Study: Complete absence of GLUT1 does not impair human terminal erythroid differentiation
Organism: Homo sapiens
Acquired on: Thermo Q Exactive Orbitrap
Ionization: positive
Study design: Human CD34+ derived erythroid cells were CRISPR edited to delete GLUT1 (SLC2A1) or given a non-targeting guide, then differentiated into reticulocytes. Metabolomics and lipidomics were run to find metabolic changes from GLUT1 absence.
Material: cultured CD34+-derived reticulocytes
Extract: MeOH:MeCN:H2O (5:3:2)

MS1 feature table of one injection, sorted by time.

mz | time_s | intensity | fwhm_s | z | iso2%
158.165 | 34 | 1.0e5 | 4 | - | -
268.948 | 34 | 9.3e4 | 1 | - | -
124.025 | 34 | 9.0e4 | 2 | - | -
144.957 | 34 | 9.0e4 | 2 | - | -
91.006 | 34 | 8.6e4 | 2 | - | -
75.033 | 34 | 8.5e4 | 2 | - | -
159.014 | 34 | 7.3e4 | 2 | - | -
142.035 | 34 | 6.8e4 | 2 | - | -
143.004 | 34 | 6.7e4 | 1 | - | -
91.015 | 34 | 6.4e4 | 2 | - | -
94.592 | 34 | 6.0e4 | 2 | - | -
183.149 | 34 | 5.6e4 | 2 | - | -
221.124 | 34 | 5.5e4 | 2 | - | -
66.020 | 34 | 5.4e4 | 2 | - | -
244.947 | 34 | 5.2e4 | 2 | - | -
136.024 | 34 | 5.0e4 | 1 | - | -
86.097 | 34 | 4.5e4 | 3 | - | -
119.988 | 34 | 4.3e4 | 1 | - | -
65.012 | 34 | 4.2e4 | 1 | - | -
220.981 | 34 | 3.9e4 | 1 | - | -
150.099 | 34 | 3.9e4 | 2 | - | -
80.540 | 34 | 3.9e4 | 1 | - | -
115.123 | 34 | 3.8e4 | 3 | - | -
172.045 | 34 | 3.4e4 | 1 | - | -
91.543 | 34 | 3.3e4 | 2 | - | -
165.113 | 34 | 3.3e4 | 2 | - | -
183.963 | 34 | 2.9e4 | 2 | - | -
161.029 | 34 | 2.8e4 | 1 | - | -
98.962 | 34 | 2.4e4 | 2 | - | -
117.970 | 34 | 2.3e4 | 1 | - | -
95.546 | 34 | 2.3e4 | 1 | - | -
263.947 | 34 | 2.0e4 | 1 | - | -
94.547 | 34 | 2.0e5 | 2 | - | -
86.993 | 34 | 1.8e5 | 2 | - | -
139.098 | 34 | 1.6e5 | 3 | - | -
71.532 | 34 | 1.4e5 | 2 | - | -
305.148 | 34 | 1.2e5 | 2 | - | -
84.038 | 34 | 1.1e5 | 2 | - | -
127.123 | 34 | 8.6e4 | 6 | - | -
89.546 | 34 | 7.7e4 | 2 | - | -
118.035 | 34 | 7.2e4 | 2 | - | -
198.196 | 34 | 6.2e4 | 4 | - | -
105.004 | 34 | 5.1e4 | 2 | - | -
80.035 | 34 | 4.8e4 | 2 | - | -
219.984 | 34 | 4.1e4 | 1 | - | -
232.923 | 34 | 3.4e4 | 2 | - | -
245.233 | 35 | 1.7e5 | 5 | - | -
318.937 | 35 | 1.6e5 | 1 | - | -
250.950 | 35 | 1.2e5 | 2 | - | -
268.960 | 35 | 1.1e5 | 1 | - | -
115.087 | 35 | 7.8e4 | 2 | - | -
168.147 | 35 | 7.6e4 | 2 | - | -
135.003 | 35 | 8.8e4 | 2 | - | -
304.892 | 35 | 2.4e5 | 2 | - | -
356.905 | 35 | 2.2e5 | 2 | - | -
169.095 | 35 | 2.1e5 | 2 | - | -
177.061 | 35 | 2.1e5 | 2 | - | -
440.867 | 35 | 1.9e5 | 1 | - | -
476.906 | 35 | 1.6e5 | 1 | - | -
492.880 | 35 | 1.6e5 | 2 | - | -
544.893 | 35 | 1.5e5 | 1 | - | -
560.867 | 35 | 1.5e5 | 1 | - | -
696.842 | 35 | 1.4e5 | 1 | - | -
628.855 | 35 | 1.3e5 | 2 | - | -
612.881 | 35 | 1.3e5 | 1 | - | -
320.866 | 35 | 1.2e5 | 2 | - | -
644.829 | 35 | 1.1e5 | 1 | - | -
372.879 | 35 | 1.0e5 | 1 | - | -
508.854 | 35 | 9.3e4 | 1 | - | -
220.931 | 35 | 9.2e4 | 2 | - | -
712.815 | 35 | 9.1e4 | 1 | - | -
680.868 | 35 | 8.5e4 | 1 | - | -
236.905 | 35 | 7.4e4 | 1 | - | -
193.035 | 35 | 7.2e4 | 2 | - | -
426.890 | 35 | 6.7e4 | 1 | - | -
270.977 | 35 | 5.9e4 | 1 | - | -
117.103 | 35 | 5.3e4 | 3 | - | -
668.822 | 36 | 2.5e5 | 1 | - | -
200.040 | 36 | 2.4e5 | 2 | - | -
207.050 | 36 | 2.3e5 | 2 | - | -
298.187 | 36 | 2.1e5 | 3 | - | -
970.720 | 36 | 1.9e5 | 1 | - | -
888.758 | 36 | 1.7e5 | 1 | - | -
760.818 | 36 | 1.4e5 | 1 | - | -
720.837 | 36 | 1.2e5 | 1 | - | -
155.079 | 36 | 7.1e4 | 2 | - | -
413.266 | 36 | 6.8e4 | 2 | - | -
328.884 | 36 | 2.7e5 | 1 | - | -
548.821 | 36 | 2.6e5 | 1 | - | -
616.808 | 36 | 2.3e5 | 1 | - | -
623.006 | 36 | 2.1e5 | 1 | - | -
344.858 | 36 | 2.0e5 | 1 | - | -
178.059 | 36 | 2.0e5 | 3 | - | -
496.808 | 36 | 2.0e5 | 1 | - | -
782.733 | 36 | 2.0e5 | 1 | - | -
706.967 | 36 | 1.9e5 | 1 | - | -
358.834 | 36 | 1.8e5 | 1 | - | -
714.747 | 36 | 1.8e5 | 1 | - | -
850.721 | 36 | 1.8e5 | 1 | - | -
820.771 | 36 | 1.8e5 | 1 | - | -
700.770 | 36 | 1.8e5 | 1 | - | -
844.780 | 36 | 1.7e5 | 1 | - | -
216.015 | 36 | 1.7e5 | 2 | - | -
156.042 | 36 | 1.6e5 | 5 | - | -
918.708 | 36 | 1.4e5 | 1 | - | -
632.783 | 36 | 1.3e5 | 1 | - | -
126.921 | 36 | 1.3e5 | 1 | - | -
904.731 | 36 | 1.3e5 | 1 | - | -
828.805 | 36 | 1.3e5 | 1 | - | -
836.745 | 36 | 1.3e5 | 1 | - | -
312.910 | 36 | 1.2e5 | 1 | - | -
692.830 | 36 | 1.1e5 | 1 | - | -
912.766 | 36 | 1.0e5 | 1 | - | -
646.761 | 36 | 1.5e5 | 1 | - | -
564.797 | 36 | 1.2e5 | 1 | - | -
229.155 | 37 | 2.3e5 | 4 | - | -
437.015 | 37 | 1.8e5 | 1 | - | -
124.096 | 37 | 1.1e5 | 2 | - | -
150.014 | 37 | 2.7e5 | 2 | - | -
206.055 | 37 | 2.5e5 | 1 | - | -
659.066 | 37 | 2.3e5 | 1 | - | -
192.999 | 37 | 2.2e5 | 3 | - | -
149.993 | 37 | 2.0e5 | 3 | - | -
165.988 | 37 | 1.8e5 | 2 | - | -
603.105 | 37 | 1.6e5 | 2 | - | -
140.068 | 37 | 1.5e5 | 5 | - | -
100.917 | 37 | 1.5e5 | 3 | - | -
181.961 | 37 | 1.1e5 | 2 | - | -
213.207 | 37 | 9.7e4 | 3 | - | -
195.080 | 37 | 8.9e4 | 3 | - | -
155.043 | 37 | 2.6e5 | 3 | - | -
546.851 | 37 | 2.5e5 | 2 | - | -
456.945 | 37 | 2.4e5 | 2 | - | -
619.079 | 37 | 2.4e5 | 2 | - | -
492.887 | 37 | 2.4e5 | 2 | - | -
759.266 | 37 | 2.3e5 | 1 | - | -
675.041 | 37 | 2.3e5 | 2 | - | -
633.056 | 37 | 2.2e5 | 2 | - | -
579.126 | 37 | 2.2e5 | 1 | - | -
448.905 | 37 | 2.2e5 | 2 | - | -
418.954 | 37 | 2.1e5 | 2 | - | -
564.823 | 37 | 2.0e5 | 2 | - | -
504.867 | 37 | 2.0e5 | 2 | - | -
677.038 | 37 | 1.7e5 | 1 | - | -
222.029 | 37 | 1.4e5 | 2 | - | -
808.928 | 37 | 1.4e5 | 1 | - | -
691.014 | 37 | 1.3e5 | 1 | - | -
376.970 | 37 | 1.2e5 | 1 | - | -
390.947 | 37 | 1.1e5 | 2 | - | -
508.862 | 37 | 1.1e5 | 2 | - | -
460.939 | 37 | 9.9e4 | 2 | - | -
429.138 | 37 | 8.2e4 | 2 | - | -
532.875 | 38 | 2.6e5 | 2 | - | -
394.976 | 38 | 2.6e5 | 2 | - | -
385.175 | 38 | 2.5e5 | 2 | - | -
379.002 | 38 | 2.4e5 | 3 | - | -
246.784 | 38 | 2.4e5 | 3 | - | -
306.740 | 38 | 2.3e5 | 2 | - | -
606.807 | 38 | 2.3e5 | 2 | - | -
506.864 | 38 | 2.1e5 | 2 | - | -
530.877 | 38 | 2.1e5 | 2 | - | -
101.071 | 38 | 2.0e5 | 2 | - | -
88.040 | 38 | 2.0e5 | 3 | - | -
476.913 | 38 | 2.0e5 | 2 | - | -
230.810 | 38 | 1.9e5 | 3 | - | -
244.787 | 38 | 1.9e5 | 2 | - | -
178.009 | 38 | 1.6e5 | 3 | - | -
550.846 | 38 | 1.5e5 | 2 | - | -
608.804 | 38 | 1.5e5 | 2 | - | -
156.877 | 38 | 1.4e5 | 2 | - | -
193.983 | 38 | 1.3e5 | 3 | - | -
464.641 | 38 | 1.3e5 | 2 | - | -
462.644 | 38 | 1.1e5 | 2 | - | -
186.828 | 38 | 1.1e5 | 2 | - | -
436.633 | 38 | 1.1e5 | 2 | - | -
402.980 | 38 | 9.4e4 | 2 | - | -
516.900 | 38 | 9.0e4 | 2 | - | -
638.755 | 38 | 8.8e4 | 1 | - | -
322.931 | 38 | 8.3e4 | 2 | - | -
666.762 | 38 | 8.1e4 | 2 | - | -
436.960 | 38 | 7.4e4 | 2 | - | -
679.082 | 38 | 6.6e4 | 2 | - | -
318.719 | 38 | 5.9e4 | 2 | - | -
290.765 | 38 | 2.6e5 | 2 | - | -
274.792 | 38 | 2.6e5 | 2 | - | -
256.820 | 38 | 2.5e5 | 2 | - | -
229.980 | 38 | 2.5e5 | 2 | - | -
214.836 | 38 | 2.4e5 | 3 | - | -
133.061 | 38 | 2.4e5 | 3 | - | -
221.042 | 38 | 2.3e5 | 2 | - | -
254.823 | 38 | 2.3e5 | 2 | - | -
404.685 | 38 | 2.3e5 | 2 | - | -
198.862 | 38 | 2.2e5 | 3 | - | -
196.865 | 38 | 2.2e5 | 3 | - | -
140.903 | 38 | 2.2e5 | 3 | - | -
180.003 | 38 | 2.2e5 | 3 | - | -
420.659 | 38 | 2.1e5 | 2 | - | -
422.657 | 38 | 2.0e5 | 2 | - | -
186.016 | 38 | 2.0e5 | 2 | - | -
154.880 | 38 | 1.9e5 | 3 | - | -
